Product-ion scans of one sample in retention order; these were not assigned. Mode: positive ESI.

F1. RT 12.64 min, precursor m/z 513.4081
ProductMz | Relative
176.003 | 0.101
177.020 | 0.082
211.161 | 0.073
256.264 | 0.133
261.233 | 0.080
271.121 | 0.073
274.275 | 0.072
283.264 | 0.096
285.263 | 0.079
297.175 | 0.092
299.194 | 0.079
300.198 | 0.072
311.194 | 0.085
311.289 | 0.085
315.193 | 0.076
327.229 | 0.204
328.231 | 0.118
343.133 | 0.076
343.219 | 0.111
357.113 | 0.085
364.240 | 0.082
364.779 | 0.082
375.236 | 0.098
431.792 | 0.079
437.282 | 0.073
460.233 | 0.090
497.233 | 0.073
513.408 | 1.000

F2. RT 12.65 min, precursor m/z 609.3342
ProductMz | Relative
149.044 | 0.097
159.144 | 0.106
224.964 | 0.095
233.156 | 0.104
256.246 | 0.113
265.929 | 0.100
268.138 | 0.088
281.172 | 0.116
299.159 | 0.100
301.138 | 0.106
327.222 | 0.091
360.332 | 0.093
361.026 | 0.104
374.001 | 0.088
427.167 | 0.086
466.729 | 0.095
471.154 | 0.088
472.341 | 0.091
473.171 | 0.156
477.240 | 0.091
521.288 | 0.097
539.276 | 0.093
540.334 | 0.106
574.399 | 0.102
607.314 | 0.125
607.359 | 0.131
607.676 | 0.104
609.334 | 1.000

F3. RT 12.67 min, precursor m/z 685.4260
ProductMz | Relative
99.115 | 0.174
164.928 | 0.166
191.020 | 0.169
204.053 | 0.139
209.027 | 0.144
241.062 | 0.196
246.072 | 0.161
255.064 | 0.122
295.280 | 0.164
303.081 | 0.154
311.254 | 0.159
315.208 | 0.156
326.124 | 0.139
326.218 | 0.149
327.191 | 0.174
329.176 | 0.127
349.235 | 0.146
350.228 | 0.151
391.216 | 0.141
395.245 | 0.139
406.319 | 0.122
564.519 | 0.146
575.577 | 0.151
593.376 | 0.141
598.305 | 0.129
681.436 | 0.131
683.369 | 0.171
685.427 | 1.000

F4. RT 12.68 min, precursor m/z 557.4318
ProductMz | Relative
90.974 | 0.103
133.104 | 0.082
134.088 | 0.093
173.096 | 0.085
179.115 | 0.108
232.090 | 0.090
233.079 | 0.085
321.243 | 0.093
325.210 | 0.084
327.191 | 0.081
327.223 | 0.171
331.213 | 0.090
340.087 | 0.079
342.224 | 0.101
353.001 | 0.084
369.154 | 0.100
373.231 | 0.079
421.245 | 0.174
421.312 | 0.079
422.075 | 0.079
437.249 | 0.085
437.823 | 0.087
548.683 | 0.082
554.312 | 0.079
555.174 | 0.090
555.401 | 0.085
555.539 | 0.081
557.433 | 1.000

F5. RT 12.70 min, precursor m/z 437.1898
ProductMz | Relative
150.062 | 0.077
170.006 | 0.077
170.996 | 0.083
173.020 | 0.089
174.985 | 0.110
185.013 | 0.097
189.000 | 0.099
210.106 | 0.076
214.253 | 0.087
220.190 | 0.079
232.110 | 0.090
242.276 | 0.079
244.810 | 0.082
248.999 | 0.083
297.111 | 0.083
301.214 | 0.084
303.154 | 0.077
304.221 | 0.084
311.201 | 0.087
323.194 | 0.083
325.206 | 0.086
326.215 | 0.089
327.230 | 0.135
343.210 | 0.079
349.187 | 0.084
355.125 | 0.090
371.246 | 0.089
437.190 | 1.000

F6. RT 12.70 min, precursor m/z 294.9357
ProductMz | Relative
115.964 | 1.000
117.958 | 0.940
118.961 | 0.186
119.954 | 0.349
120.954 | 0.112
121.954 | 0.106
123.113 | 0.087
133.972 | 0.112
135.972 | 0.097
137.971 | 0.092
138.977 | 0.126
157.968 | 0.101
158.964 | 0.177
160.967 | 0.106
171.028 | 0.094
171.106 | 0.080
211.943 | 0.327
213.119 | 0.089
213.938 | 0.080
229.954 | 0.087
230.955 | 0.101
231.959 | 0.166
254.191 | 0.090
254.280 | 0.090
256.252 | 0.083
265.106 | 0.103
278.141 | 0.094
293.185 | 0.103

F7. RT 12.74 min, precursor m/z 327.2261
ProductMz | Relative
98.973 | 0.053
115.963 | 0.074
119.086 | 0.048
126.966 | 0.053
130.079 | 0.048
154.117 | 0.048
175.005 | 0.045
190.902 | 0.055
192.872 | 0.087
193.017 | 0.053
203.889 | 0.048
215.893 | 0.104
217.882 | 0.103
220.865 | 0.057
221.866 | 0.045
230.861 | 0.055
233.898 | 0.139
235.892 | 0.064
238.883 | 0.075
239.180 | 0.047
240.873 | 0.065
243.884 | 0.047
245.877 | 0.070
248.911 | 0.053
261.892 | 0.094
283.159 | 0.050
325.210 | 0.151
327.227 | 1.000

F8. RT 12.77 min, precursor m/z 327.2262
ProductMz | Relative
115.964 | 0.096
116.970 | 0.069
117.955 | 0.084
192.872 | 0.117
210.886 | 0.076
215.887 | 0.196
217.883 | 0.180
220.871 | 0.144
222.859 | 0.088
224.863 | 0.073
228.894 | 0.071
230.860 | 0.118
230.880 | 0.113
233.898 | 0.148
235.900 | 0.071
238.879 | 0.180
240.870 | 0.067
245.878 | 0.081
246.845 | 0.066
258.879 | 0.064
259.162 | 0.061
261.894 | 0.111
263.881 | 0.095
263.904 | 0.068
272.924 | 0.058
310.304 | 0.065
325.209 | 0.214
327.225 | 1.000

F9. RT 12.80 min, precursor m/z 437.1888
ProductMz | Relative
115.968 | 0.073
128.981 | 0.085
140.063 | 0.089
155.011 | 0.089
187.020 | 0.071
189.008 | 0.078
193.196 | 0.094
208.154 | 0.086
213.028 | 0.091
242.306 | 0.081
267.058 | 0.081
267.107 | 0.122
271.166 | 0.101
273.098 | 0.099
301.036 | 0.088
307.204 | 0.091
313.150 | 0.075
326.212 | 0.073
327.227 | 0.134
327.295 | 0.088
333.167 | 0.075
355.169 | 0.073
369.235 | 0.082
384.222 | 0.086
391.200 | 0.085
413.174 | 0.072
435.310 | 0.085
437.187 | 1.000

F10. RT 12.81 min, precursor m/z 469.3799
ProductMz | Relative
153.020 | 0.053
168.034 | 0.064
173.059 | 0.071
182.029 | 0.078
201.018 | 0.064
203.021 | 0.126
223.096 | 0.056
223.149 | 0.063
241.009 | 0.063
248.033 | 0.060
249.111 | 0.078
267.211 | 0.061
281.025 | 0.056
285.068 | 0.054
288.164 | 0.061
300.060 | 0.053
301.122 | 0.054
313.129 | 0.063
327.202 | 0.061
333.139 | 0.072
337.142 | 0.098
339.200 | 0.079
375.255 | 0.053
401.130 | 0.059
440.250 | 0.059
467.246 | 0.055
467.545 | 0.092
469.380 | 1.000

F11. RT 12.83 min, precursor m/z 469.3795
ProductMz | Relative
140.068 | 0.081
155.031 | 0.089
162.988 | 0.076
168.049 | 0.084
176.977 | 0.071
178.987 | 0.081
192.994 | 0.076
200.030 | 0.072
201.024 | 0.079
201.122 | 0.072
204.149 | 0.067
213.008 | 0.069
227.029 | 0.076
233.070 | 0.077
233.124 | 0.089
261.214 | 0.077
311.152 | 0.084
315.186 | 0.105
327.223 | 0.119
343.239 | 0.089
375.248 | 0.187
401.131 | 0.082
402.138 | 0.093
430.178 | 0.081
466.528 | 0.113
467.261 | 0.102
467.541 | 0.065
469.379 | 1.000

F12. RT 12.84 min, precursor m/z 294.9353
ProductMz | Relative
96.938 | 0.053
97.953 | 0.082
115.963 | 1.000
116.006 | 0.069
116.975 | 0.102
117.959 | 0.535
118.957 | 0.054
119.955 | 0.053
120.961 | 0.086
133.972 | 0.056
135.965 | 0.057
135.984 | 0.060
156.995 | 0.067
160.967 | 0.063
166.997 | 0.062
186.152 | 0.089
211.943 | 0.118
213.944 | 0.062
229.954 | 0.077
231.952 | 0.053
247.201 | 0.059
249.968 | 0.059
252.173 | 0.088
252.972 | 0.054
254.276 | 0.053
267.129 | 0.059
278.123 | 0.055
293.189 | 0.068

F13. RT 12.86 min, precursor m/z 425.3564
ProductMz | Relative
127.007 | 0.133
127.985 | 0.126
128.975 | 0.138
146.023 | 0.128
153.029 | 0.148
154.988 | 0.110
158.995 | 0.209
176.982 | 0.188
177.107 | 0.107
181.047 | 0.105
184.049 | 0.110
185.011 | 0.152
189.006 | 0.184
195.074 | 0.112
199.021 | 0.224
203.020 | 0.124
204.025 | 0.110
213.023 | 0.129
223.102 | 0.110
255.085 | 0.207
273.032 | 0.109
283.101 | 0.109
283.125 | 0.166
315.186 | 0.116
355.173 | 0.116
357.237 | 0.105
361.211 | 0.116
425.355 | 1.000

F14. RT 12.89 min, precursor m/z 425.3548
ProductMz | Relative
115.963 | 0.179
117.958 | 0.302
138.101 | 0.111
140.002 | 0.120
140.987 | 0.118
158.996 | 0.120
167.037 | 0.106
169.014 | 0.164
172.991 | 0.114
173.032 | 0.109
174.990 | 0.135
185.004 | 0.139
185.042 | 0.107
189.007 | 0.204
189.126 | 0.112
191.015 | 0.126
198.998 | 0.154
199.025 | 0.156
253.074 | 0.140
269.108 | 0.114
281.142 | 0.106
339.180 | 0.165
343.211 | 0.148
345.183 | 0.129
357.198 | 0.137
359.208 | 0.112
377.252 | 0.132
425.358 | 1.000

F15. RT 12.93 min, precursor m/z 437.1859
ProductMz | Relative
86.106 | 0.117
119.842 | 0.141
128.109 | 0.120
143.012 | 0.108
155.001 | 0.102
158.996 | 0.194
168.036 | 0.118
181.052 | 0.113
185.019 | 0.147
191.019 | 0.134
193.193 | 0.131
195.140 | 0.110
203.024 | 0.134
223.105 | 0.104
263.158 | 0.108
267.159 | 0.111
275.085 | 0.110
283.158 | 0.110
304.123 | 0.106
322.191 | 0.133
325.200 | 0.175
331.089 | 0.129
355.162 | 0.108
367.170 | 0.191
369.195 | 0.125
389.119 | 0.106
435.185 | 0.106
437.187 | 1.000

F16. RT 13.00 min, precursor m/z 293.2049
ProductMz | Relative
95.084 | 0.093
108.079 | 0.098
109.101 | 0.113
115.964 | 1.000
116.969 | 0.125
117.959 | 0.601
118.962 | 0.084
125.911 | 0.072
133.972 | 0.103
136.093 | 0.119
153.121 | 0.076
158.964 | 0.249
176.145 | 0.074
204.150 | 0.116
205.162 | 0.076
217.874 | 0.103
223.113 | 0.076
223.874 | 0.090
229.956 | 0.166
230.957 | 0.104
236.861 | 0.079
237.109 | 0.076
247.967 | 0.116
254.086 | 0.072
264.094 | 0.133
266.165 | 0.132
291.260 | 0.085
291.304 | 0.074

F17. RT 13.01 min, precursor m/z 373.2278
ProductMz | Relative
90.976 | 0.070
93.073 | 0.093
115.966 | 0.079
151.103 | 0.093
162.101 | 0.096
172.962 | 0.099
187.027 | 0.088
191.063 | 0.105
216.173 | 0.085
259.031 | 0.076
269.222 | 0.069
285.219 | 0.072
297.192 | 0.079
301.211 | 0.063
303.202 | 0.088
315.137 | 0.070
325.207 | 0.149
326.170 | 0.067
326.214 | 0.113
327.225 | 1.000
328.225 | 0.306
331.183 | 0.077
332.175 | 0.072
333.237 | 0.075
371.142 | 0.095
371.186 | 0.072
371.218 | 0.118
371.275 | 0.177

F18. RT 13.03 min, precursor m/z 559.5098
ProductMz | Relative
121.096 | 0.044
140.000 | 0.042
158.961 | 0.041
181.049 | 0.044
184.885 | 0.044
226.221 | 0.051
233.077 | 0.076
255.054 | 0.071
279.135 | 0.049
279.175 | 0.045
289.170 | 0.049
300.167 | 0.051
315.183 | 0.046
321.157 | 0.042
325.217 | 0.051
327.221 | 0.136
351.008 | 0.044
353.269 | 0.049
369.341 | 0.046
373.224 | 0.058
390.233 | 0.056
403.207 | 0.042
421.231 | 0.042
441.110 | 0.041
514.479 | 0.046
557.430 | 0.338
557.570 | 0.060
559.511 | 1.000

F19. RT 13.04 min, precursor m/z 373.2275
ProductMz | Relative
90.977 | 0.170
112.990 | 0.162
141.992 | 0.103
149.097 | 0.119
149.123 | 0.116
155.011 | 0.147
201.133 | 0.134
203.021 | 0.159
219.011 | 0.136
229.112 | 0.116
235.141 | 0.116
237.151 | 0.123
254.264 | 0.123
260.097 | 0.127
265.051 | 0.136
286.062 | 0.112
289.342 | 0.125
311.071 | 0.114
325.206 | 0.175
327.191 | 0.211
327.224 | 1.000
328.230 | 0.103
329.243 | 0.205
330.196 | 0.114
371.134 | 0.129
371.178 | 0.231
371.211 | 0.194
371.274 | 0.181

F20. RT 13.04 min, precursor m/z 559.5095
ProductMz | Relative
97.030 | 0.074
157.099 | 0.050
161.128 | 0.053
187.141 | 0.043
191.069 | 0.070
209.026 | 0.043
212.034 | 0.044
253.130 | 0.043
255.165 | 0.047
282.266 | 0.047
283.161 | 0.047
293.210 | 0.043
297.144 | 0.045
299.162 | 0.044
325.205 | 0.064
327.222 | 0.079
328.227 | 0.075
329.232 | 0.048
333.244 | 0.059
333.342 | 0.046
335.148 | 0.043
341.209 | 0.045
343.213 | 0.070
394.126 | 0.044
470.222 | 0.047
517.394 | 0.048
557.434 | 0.335
559.510 | 1.000

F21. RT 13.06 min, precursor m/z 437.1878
ProductMz | Relative
90.981 | 0.113
155.011 | 0.108
158.992 | 0.114
167.035 | 0.080
168.028 | 0.095
175.002 | 0.099
185.008 | 0.089
203.012 | 0.126
225.128 | 0.101
226.957 | 0.113
230.999 | 0.089
233.070 | 0.089
236.157 | 0.089
239.059 | 0.093
247.091 | 0.096
257.105 | 0.080
267.110 | 0.096
277.216 | 0.084
299.128 | 0.081
308.119 | 0.080
315.228 | 0.083
325.209 | 0.145
389.276 | 0.101
390.217 | 0.080
390.457 | 0.130
420.312 | 0.092
434.339 | 0.086
437.186 | 1.000

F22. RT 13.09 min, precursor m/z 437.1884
ProductMz | Relative
90.979 | 0.109
159.011 | 0.059
162.005 | 0.078
174.983 | 0.058
182.031 | 0.086
183.192 | 0.079
185.007 | 0.060
199.027 | 0.087
213.028 | 0.069
215.055 | 0.066
247.070 | 0.065
251.176 | 0.063
287.142 | 0.059
303.119 | 0.092
303.171 | 0.078
304.123 | 0.073
325.230 | 0.068
333.128 | 0.062
389.182 | 0.078
393.200 | 0.059
393.243 | 0.073
396.181 | 0.071
412.326 | 0.059
419.277 | 0.062
421.302 | 0.059
435.223 | 0.060
435.312 | 0.087
437.188 | 1.000

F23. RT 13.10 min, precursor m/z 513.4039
ProductMz | Relative
148.980 | 0.078
158.966 | 0.064
188.066 | 0.060
189.101 | 0.086
189.873 | 0.099
215.041 | 0.100
217.071 | 0.068
256.259 | 0.323
257.076 | 0.070
257.270 | 0.067
257.279 | 0.107
259.050 | 0.065
283.261 | 0.098
284.260 | 0.080
284.809 | 0.078
292.108 | 0.086
302.216 | 0.076
309.128 | 0.092
343.173 | 0.067
347.153 | 0.064
347.190 | 0.077
396.181 | 0.081
444.140 | 0.061
471.153 | 0.065
471.222 | 0.070
472.379 | 0.074
511.283 | 0.061
513.406 | 1.000

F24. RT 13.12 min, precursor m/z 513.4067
ProductMz | Relative
90.976 | 0.087
140.070 | 0.085
142.941 | 0.082
185.131 | 0.091
201.170 | 0.082
215.067 | 0.090
233.070 | 0.087
235.148 | 0.085
241.046 | 0.098
256.260 | 0.090
260.129 | 0.093
274.960 | 0.096
283.268 | 0.090
284.189 | 0.085
302.213 | 0.084
315.190 | 0.090
325.220 | 0.093
328.227 | 0.118
338.176 | 0.093
343.223 | 0.160
345.193 | 0.085
351.253 | 0.084
359.811 | 0.090
443.137 | 0.096
447.260 | 0.098
467.240 | 0.095
487.310 | 0.087
513.407 | 1.000

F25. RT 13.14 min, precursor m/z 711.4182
ProductMz | Relative
89.063 | 0.143
233.085 | 0.119
233.170 | 0.103
253.073 | 0.114
255.060 | 0.086
305.980 | 0.104
313.076 | 0.095
319.218 | 0.090
321.239 | 0.090
323.040 | 0.104
325.206 | 0.112
326.206 | 0.086
327.223 | 0.148
332.099 | 0.095
336.077 | 0.093
343.214 | 0.099
346.198 | 0.101
357.202 | 0.088
427.146 | 0.097
443.237 | 0.103
525.858 | 0.092
551.320 | 0.156
552.328 | 0.093
607.391 | 0.101
617.416 | 0.099
647.426 | 0.090
693.117 | 0.090
711.419 | 1.000

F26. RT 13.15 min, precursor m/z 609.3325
ProductMz | Relative
122.074 | 0.076
158.961 | 0.077
205.039 | 0.074
213.011 | 0.107
219.061 | 0.090
232.979 | 0.080
233.065 | 0.087
249.161 | 0.079
253.111 | 0.088
277.110 | 0.099
287.156 | 0.088
293.200 | 0.080
302.216 | 0.087
304.244 | 0.091
319.172 | 0.093
319.254 | 0.074
325.209 | 0.168
327.226 | 0.096
343.055 | 0.093
343.200 | 0.077
425.277 | 0.093
441.306 | 0.076
445.047 | 0.088
479.204 | 0.080
525.840 | 0.082
607.313 | 0.127
607.393 | 0.102
609.335 | 1.000

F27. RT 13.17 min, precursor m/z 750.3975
ProductMz | Relative
109.100 | 0.036
133.090 | 0.042
226.969 | 0.039
226.990 | 0.041
236.136 | 0.041
247.206 | 0.041
304.171 | 0.036
327.214 | 0.036
342.105 | 0.044
343.217 | 0.069
400.167 | 0.045
418.211 | 0.037
423.893 | 0.039
430.153 | 0.053
438.225 | 0.035
443.149 | 0.036
460.245 | 0.045
495.259 | 0.039
550.074 | 0.036
654.330 | 0.040
709.372 | 1.000
709.495 | 0.051
710.374 | 0.448
710.489 | 0.061
711.373 | 0.427
711.670 | 0.050
712.377 | 0.104
748.476 | 0.045

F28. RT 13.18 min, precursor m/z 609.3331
ProductMz | Relative
121.100 | 0.071
158.966 | 0.074
263.100 | 0.064
270.950 | 0.075
285.068 | 0.082
301.056 | 0.103
301.132 | 0.067
315.185 | 0.086
323.222 | 0.063
325.207 | 0.091
327.220 | 0.116
328.245 | 0.088
329.248 | 0.089
337.058 | 0.068
341.271 | 0.104
343.227 | 0.093
360.312 | 0.071
365.207 | 0.075
373.233 | 0.113
383.220 | 0.067
428.135 | 0.064
458.954 | 0.067
471.157 | 0.065
473.162 | 0.064
563.658 | 0.070
607.303 | 0.067
607.376 | 0.071
609.332 | 1.000

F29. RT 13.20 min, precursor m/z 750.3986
ProductMz | Relative
167.974 | 0.040
327.223 | 0.036
328.226 | 0.031
343.218 | 0.033
709.371 | 1.000
710.374 | 0.441
711.369 | 0.619
712.370 | 0.160
747.712 | 0.032
748.472 | 0.037

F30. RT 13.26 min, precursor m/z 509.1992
ProductMz | Relative
90.974 | 0.101
119.046 | 0.111
130.160 | 0.120
155.068 | 0.103
159.116 | 0.103
167.007 | 0.108
193.008 | 0.103
233.073 | 0.101
243.037 | 0.116
250.182 | 0.103
256.268 | 0.130
280.862 | 0.092
283.260 | 0.137
295.126 | 0.108
325.208 | 0.176
326.208 | 0.103
327.221 | 1.000
328.234 | 0.128
329.222 | 0.091
329.247 | 0.122
341.238 | 0.098
343.219 | 0.205
345.094 | 0.104
373.227 | 0.159
397.206 | 0.110
438.186 | 0.127
469.360 | 0.092
469.459 | 0.094

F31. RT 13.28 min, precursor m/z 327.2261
ProductMz | Relative
115.963 | 0.191
116.975 | 0.085
126.966 | 0.079
157.102 | 0.098
158.973 | 0.082
174.986 | 0.071
192.871 | 0.193
194.882 | 0.088
202.865 | 0.134
215.889 | 0.318
217.882 | 0.141
220.875 | 0.084
221.874 | 0.073
224.863 | 0.071
228.891 | 0.078
230.891 | 0.110
232.860 | 0.077
233.898 | 0.214
242.873 | 0.083
243.878 | 0.098
245.031 | 0.075
245.880 | 0.116
251.916 | 0.070
258.889 | 0.069
261.893 | 0.085
263.891 | 0.069
325.213 | 0.218
327.226 | 1.000

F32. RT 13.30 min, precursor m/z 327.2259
ProductMz | Relative
100.982 | 0.048
115.963 | 0.069
116.972 | 0.061
118.942 | 0.053
126.966 | 0.172
152.998 | 0.057
185.878 | 0.076
192.878 | 0.074
194.871 | 0.067
202.866 | 0.048
215.887 | 0.129
216.891 | 0.110
218.888 | 0.052
220.870 | 0.048
228.896 | 0.052
233.897 | 0.103
235.897 | 0.094
238.874 | 0.136
240.111 | 0.048
240.877 | 0.048
241.156 | 0.050
244.881 | 0.112
245.882 | 0.061
259.206 | 0.052
261.891 | 0.061
284.204 | 0.048
325.209 | 0.159
327.224 | 1.000

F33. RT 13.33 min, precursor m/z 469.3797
ProductMz | Relative
112.988 | 0.047
138.136 | 0.080
159.073 | 0.049
174.999 | 0.053
175.031 | 0.051
185.010 | 0.069
195.059 | 0.052
212.144 | 0.054
226.071 | 0.058
230.036 | 0.052
237.102 | 0.054
263.096 | 0.058
270.110 | 0.059
321.245 | 0.049
325.223 | 0.048
332.979 | 0.058
333.062 | 0.058
335.228 | 0.051
339.173 | 0.085
344.211 | 0.053
355.255 | 0.054
403.082 | 0.054
429.168 | 0.048
431.170 | 0.059
466.529 | 0.107
467.266 | 0.076
467.530 | 0.048
469.382 | 1.000

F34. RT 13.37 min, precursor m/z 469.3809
ProductMz | Relative
124.036 | 0.071
171.033 | 0.065
173.978 | 0.066
174.985 | 0.067
189.002 | 0.113
199.021 | 0.066
201.022 | 0.058
215.040 | 0.062
224.118 | 0.065
225.017 | 0.063
227.094 | 0.066
231.056 | 0.071
235.156 | 0.061
243.062 | 0.058
245.074 | 0.073
269.095 | 0.057
281.144 | 0.063
301.213 | 0.066
303.177 | 0.068
333.132 | 0.057
337.131 | 0.062
337.174 | 0.059
341.168 | 0.057
373.297 | 0.059
382.046 | 0.057
466.521 | 0.221
467.525 | 0.070
469.381 | 1.000

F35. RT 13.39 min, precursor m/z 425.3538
ProductMz | Relative
106.070 | 0.105
116.988 | 0.090
117.958 | 0.083
126.968 | 0.088
136.016 | 0.074
146.908 | 0.079
153.000 | 0.083
164.068 | 0.087
167.004 | 0.074
172.995 | 0.088
174.992 | 0.092
175.992 | 0.089
178.007 | 0.071
181.047 | 0.103
189.000 | 0.115
190.998 | 0.084
199.027 | 0.103
200.026 | 0.102
205.019 | 0.076
209.081 | 0.071
219.049 | 0.079
243.068 | 0.090
279.085 | 0.083
307.125 | 0.106
338.091 | 0.071
343.192 | 0.081
343.215 | 0.133
425.355 | 1.000

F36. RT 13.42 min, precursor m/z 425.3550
ProductMz | Relative
117.955 | 0.092
130.999 | 0.095
140.980 | 0.098
152.995 | 0.094
160.992 | 0.111
164.994 | 0.097
170.997 | 0.109
174.991 | 0.108
176.985 | 0.101
180.121 | 0.105
181.027 | 0.095
181.050 | 0.190
199.028 | 0.109
213.044 | 0.141
217.061 | 0.095
225.039 | 0.146
233.185 | 0.097
287.135 | 0.105
302.136 | 0.097
313.213 | 0.114
341.186 | 0.117
342.204 | 0.100
343.191 | 0.114
343.964 | 0.097
358.089 | 0.103
379.207 | 0.165
423.258 | 0.094
425.352 | 1.000

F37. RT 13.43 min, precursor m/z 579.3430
ProductMz | Relative
119.046 | 0.100
119.957 | 0.119
149.101 | 0.135
158.963 | 0.119
159.078 | 0.098
182.187 | 0.125
184.890 | 0.135
189.000 | 0.104
254.079 | 0.123
255.057 | 0.217
259.110 | 0.108
292.189 | 0.154
297.106 | 0.135
301.125 | 0.110
301.214 | 0.115
327.217 | 0.421
343.224 | 0.125
344.222 | 0.129
351.224 | 0.100
362.102 | 0.119
366.149 | 0.108
373.226 | 0.240
389.208 | 0.106
512.335 | 0.106
533.237 | 0.131
535.349 | 0.183
538.287 | 0.112
579.341 | 1.000

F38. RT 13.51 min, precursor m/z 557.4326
ProductMz | Relative
157.019 | 0.109
169.003 | 0.123
177.003 | 0.107
223.131 | 0.147
226.953 | 0.116
231.059 | 0.118
239.083 | 0.105
250.175 | 0.125
253.114 | 0.118
255.050 | 0.107
256.270 | 0.156
262.049 | 0.130
268.068 | 0.112
281.148 | 0.118
300.194 | 0.109
321.131 | 0.127
325.205 | 0.136
327.220 | 0.109
355.004 | 0.112
369.210 | 0.138
371.191 | 0.161
377.267 | 0.112
403.224 | 0.150
407.336 | 0.118
474.299 | 0.127
487.174 | 0.109
554.446 | 0.121
557.434 | 1.000

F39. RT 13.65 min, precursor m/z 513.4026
ProductMz | Relative
86.093 | 0.088
90.975 | 0.079
158.968 | 0.079
184.882 | 0.095
184.977 | 0.081
209.083 | 0.083
215.104 | 0.082
229.027 | 0.081
232.072 | 0.075
255.059 | 0.078
256.264 | 0.112
257.130 | 0.078
257.259 | 0.077
283.258 | 0.082
289.978 | 0.083
293.209 | 0.081
299.189 | 0.118
310.145 | 0.083
323.172 | 0.118
333.269 | 0.071
343.215 | 0.247
344.218 | 0.083
353.257 | 0.069
371.267 | 0.082
399.121 | 0.084
403.162 | 0.079
475.303 | 0.075
513.403 | 1.000

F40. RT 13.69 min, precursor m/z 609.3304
ProductMz | Relative
170.963 | 0.111
204.021 | 0.113
233.076 | 0.146
289.961 | 0.113
299.189 | 0.140
325.203 | 0.107
327.217 | 0.205
331.149 | 0.121
335.122 | 0.123
341.109 | 0.132
360.349 | 0.113
373.221 | 0.239
376.167 | 0.123
406.316 | 0.132
407.058 | 0.153
413.072 | 0.134
426.134 | 0.113
438.220 | 0.111
473.150 | 0.146
473.234 | 0.119
474.155 | 0.113
508.535 | 0.125
555.204 | 0.113
607.057 | 0.130
607.101 | 0.111
607.380 | 0.121
607.441 | 0.113
609.331 | 1.000

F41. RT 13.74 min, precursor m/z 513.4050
ProductMz | Relative
135.007 | 0.050
151.012 | 0.059
179.138 | 0.060
201.158 | 0.062
210.107 | 0.052
229.156 | 0.048
239.107 | 0.047
247.063 | 0.047
256.258 | 0.053
257.263 | 0.049
274.271 | 0.047
283.257 | 0.056
284.279 | 0.068
299.195 | 0.054
301.203 | 0.050
309.138 | 0.050
323.150 | 0.055
327.227 | 0.056
328.224 | 0.055
343.224 | 0.152
345.190 | 0.078
449.173 | 0.051
454.797 | 0.058
465.229 | 0.048
469.363 | 0.048
471.182 | 0.059
495.503 | 0.061
513.404 | 1.000

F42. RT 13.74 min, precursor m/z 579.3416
ProductMz | Relative
142.051 | 0.085
170.054 | 0.084
189.057 | 0.103
221.024 | 0.095
227.085 | 0.084
228.264 | 0.120
250.181 | 0.108
255.049 | 0.085
258.064 | 0.105
276.147 | 0.095
277.142 | 0.082
293.205 | 0.093
299.120 | 0.082
301.140 | 0.089
315.143 | 0.082
327.224 | 0.136
335.158 | 0.082
341.105 | 0.084
343.164 | 0.100
347.123 | 0.092
369.186 | 0.125
373.223 | 0.200
399.037 | 0.084
415.172 | 0.082
441.267 | 0.092
576.377 | 0.141
576.742 | 0.103
579.340 | 1.000

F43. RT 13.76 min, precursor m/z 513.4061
ProductMz | Relative
88.074 | 0.057
90.977 | 0.064
109.102 | 0.074
133.083 | 0.065
197.052 | 0.060
203.037 | 0.073
215.052 | 0.062
228.228 | 0.055
231.062 | 0.056
256.259 | 0.089
257.053 | 0.054
263.957 | 0.058
283.263 | 0.072
299.196 | 0.065
311.130 | 0.055
313.219 | 0.053
327.197 | 0.059
329.206 | 0.058
337.210 | 0.054
343.224 | 0.109
347.119 | 0.052
349.170 | 0.065
381.265 | 0.067
383.134 | 0.064
423.315 | 0.065
427.148 | 0.072
443.310 | 0.058
513.405 | 1.000

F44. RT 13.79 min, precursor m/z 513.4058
ProductMz | Relative
49.901 | 0.060
88.079 | 0.067
109.098 | 0.063
126.105 | 0.078
140.068 | 0.088
163.992 | 0.094
179.175 | 0.063
184.002 | 0.067
195.976 | 0.074
196.090 | 0.069
200.096 | 0.066
221.113 | 0.062
229.078 | 0.076
231.080 | 0.069
233.073 | 0.080
257.108 | 0.060
283.262 | 0.161
286.825 | 0.069
297.109 | 0.076
303.062 | 0.060
315.193 | 0.061
328.276 | 0.066
344.218 | 0.082
353.159 | 0.091
356.961 | 0.073
382.904 | 0.067
467.846 | 0.065
513.406 | 1.000

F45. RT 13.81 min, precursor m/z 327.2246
ProductMz | Relative
98.958 | 0.058
100.112 | 0.046
100.957 | 0.055
115.960 | 0.111
116.970 | 0.106
118.979 | 0.052
194.865 | 0.060
209.877 | 0.055
210.881 | 0.067
215.893 | 0.064
217.880 | 0.062
218.913 | 0.048
220.866 | 0.046
221.867 | 0.048
222.858 | 0.071
226.133 | 0.104
228.889 | 0.138
230.889 | 0.047
231.881 | 0.046
232.869 | 0.069
233.895 | 0.079
235.894 | 0.137
245.843 | 0.050
256.888 | 0.046
258.886 | 0.046
283.201 | 0.064
325.208 | 0.139
327.224 | 1.000

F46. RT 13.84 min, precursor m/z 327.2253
ProductMz | Relative
98.968 | 0.053
116.967 | 0.091
126.971 | 0.050
179.112 | 0.051
192.875 | 0.056
197.113 | 0.049
202.867 | 0.064
207.102 | 0.069
211.883 | 0.046
213.013 | 0.047
215.885 | 0.215
220.867 | 0.116
223.858 | 0.091
233.895 | 0.161
236.890 | 0.053
238.879 | 0.121
240.872 | 0.063
243.882 | 0.086
251.914 | 0.098
252.918 | 0.055
253.111 | 0.049
258.908 | 0.053
261.142 | 0.052
261.891 | 0.106
263.906 | 0.047
281.047 | 0.057
325.208 | 0.259
327.224 | 1.000

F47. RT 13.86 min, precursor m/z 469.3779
ProductMz | Relative
82.980 | 0.063
163.099 | 0.067
171.022 | 0.049
174.980 | 0.051
183.043 | 0.047
188.999 | 0.110
190.997 | 0.063
197.063 | 0.058
199.021 | 0.047
206.996 | 0.052
232.057 | 0.049
287.165 | 0.056
291.235 | 0.056
292.937 | 0.055
301.131 | 0.054
317.129 | 0.057
317.165 | 0.055
355.165 | 0.062
355.251 | 0.064
363.014 | 0.055
375.246 | 0.048
377.253 | 0.052
379.377 | 0.060
401.133 | 0.050
429.159 | 0.052
462.879 | 0.060
466.527 | 0.172
469.379 | 1.000

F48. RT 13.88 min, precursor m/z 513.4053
ProductMz | Relative
83.087 | 0.070
99.929 | 0.054
110.080 | 0.078
162.902 | 0.055
168.043 | 0.054
197.063 | 0.063
209.126 | 0.058
213.106 | 0.079
217.194 | 0.050
236.050 | 0.069
247.091 | 0.055
250.134 | 0.050
256.261 | 0.157
283.259 | 0.096
284.262 | 0.074
301.207 | 0.073
303.211 | 0.051
311.287 | 0.055
327.221 | 0.096
343.218 | 0.087
351.257 | 0.053
354.116 | 0.068
373.166 | 0.051
381.317 | 0.051
393.214 | 0.051
422.159 | 0.058
474.337 | 0.053
513.407 | 1.000

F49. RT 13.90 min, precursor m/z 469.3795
ProductMz | Relative
142.981 | 0.069
143.088 | 0.066
198.996 | 0.066
199.027 | 0.079
201.062 | 0.087
225.091 | 0.064
235.074 | 0.065
242.962 | 0.064
285.104 | 0.065
290.798 | 0.064
294.941 | 0.075
295.214 | 0.084
315.186 | 0.095
326.227 | 0.074
331.301 | 0.069
335.213 | 0.073
337.101 | 0.073
339.089 | 0.088
355.249 | 0.109
383.192 | 0.065
403.138 | 0.066
403.337 | 0.069
423.217 | 0.073
425.162 | 0.069
449.417 | 0.097
466.298 | 0.114
466.525 | 0.101
469.380 | 1.000

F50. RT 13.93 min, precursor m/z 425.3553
ProductMz | Relative
116.975 | 0.096
117.988 | 0.058
141.015 | 0.051
144.992 | 0.067
153.024 | 0.047
156.978 | 0.085
158.971 | 0.050
175.989 | 0.087
176.982 | 0.060
177.003 | 0.057
185.015 | 0.059
186.016 | 0.047
186.976 | 0.054
189.005 | 0.056
196.068 | 0.073
201.020 | 0.052
211.091 | 0.055
257.178 | 0.057
283.111 | 0.056
287.153 | 0.078
289.172 | 0.060
313.212 | 0.050
341.203 | 0.051
355.146 | 0.094
379.106 | 0.059
380.338 | 0.051
395.227 | 0.049
425.354 | 1.000

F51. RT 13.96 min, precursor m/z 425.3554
ProductMz | Relative
139.997 | 0.066
154.988 | 0.062
158.993 | 0.067
162.904 | 0.066
168.988 | 0.098
171.067 | 0.071
173.009 | 0.071
174.986 | 0.063
177.001 | 0.066
182.055 | 0.074
185.005 | 0.072
203.026 | 0.066
213.086 | 0.067
217.053 | 0.075
225.098 | 0.065
231.060 | 0.066
233.073 | 0.065
245.121 | 0.079
253.165 | 0.071
255.096 | 0.092
281.141 | 0.065
288.147 | 0.084
317.137 | 0.078
321.110 | 0.074
361.192 | 0.067
377.157 | 0.065
423.324 | 0.089
425.356 | 1.000

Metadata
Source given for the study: environmental samples
Mass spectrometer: maXis
Preparation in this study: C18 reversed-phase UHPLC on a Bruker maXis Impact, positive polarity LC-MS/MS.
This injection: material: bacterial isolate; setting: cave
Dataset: Cave Bacteria Metabolic Profiling
Keywords: Cave Bacteria
